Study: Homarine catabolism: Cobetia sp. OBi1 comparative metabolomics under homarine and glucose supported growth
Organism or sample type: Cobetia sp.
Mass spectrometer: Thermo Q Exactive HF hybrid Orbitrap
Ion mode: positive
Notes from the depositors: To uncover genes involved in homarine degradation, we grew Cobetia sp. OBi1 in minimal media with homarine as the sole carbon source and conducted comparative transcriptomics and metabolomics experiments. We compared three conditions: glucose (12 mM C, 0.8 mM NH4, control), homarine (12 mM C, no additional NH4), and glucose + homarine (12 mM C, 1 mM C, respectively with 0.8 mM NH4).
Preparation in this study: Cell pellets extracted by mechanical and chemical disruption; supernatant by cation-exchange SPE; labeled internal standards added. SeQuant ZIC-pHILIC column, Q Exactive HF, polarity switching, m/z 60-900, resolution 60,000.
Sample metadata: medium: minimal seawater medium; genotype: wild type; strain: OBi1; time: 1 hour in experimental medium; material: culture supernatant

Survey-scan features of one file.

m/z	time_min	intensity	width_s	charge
235.081	9.62	3.2e4	58	-
225.074	9.62	2.8e4	11	-
357.099	9.62	2.8e4	97	-
113.046	9.62	2.5e4	100	-
159.113	9.62	2.1e4	8	-
115.051	9.62	1.9e4	4	-
223.038	9.63	4.1e4	10	-
114.111	9.63	2.9e4	79	-
145.986	9.63	2.2e4	45	-
167.107	9.63	1.9e4	9	-
208.021	9.65	4.5e4	33	-
183.010	9.65	4.5e4	79	-
162.113	9.65	3.2e4	21	-
173.092	9.65	3.2e4	6	-
211.170	9.65	2.4e4	13	-
182.048	9.65	2.4e4	5	-
407.051	9.65	2.2e4	7	-
140.071	9.65	2.1e4	25	-
134.072	9.65	2.1e4	6	-
141.103	9.65	1.6e4	9	-
60.058	9.66	1.4e5	10	-
171.074	9.66	7.7e4	15	-
129.041	9.66	5.6e4	12	-
186.186	9.66	2.2e4	35	-
336.053	9.66	1.9e4	36	-
126.103	9.66	1.9e4	18	-
145.097	9.68	4.9e4	94	-
247.166	9.68	2.8e4	10	-
680.481	9.68	2.6e4	29	-
136.062	9.68	2.5e4	108	-
138.103	9.68	2.3e4	31	-
198.017	9.68	2.2e4	49	-
153.077	9.68	2.1e4	39	-
164.092	9.69	3.6e4	12	-
141.066	9.69	2.0e4	6	-
181.015	9.71	1.0e5	111	-
275.987	9.71	2.9e4	8	-
310.045	9.71	2.3e4	34	-
128.057	9.72	6.9e4	20	-
107.071	9.72	3.4e4	62	-
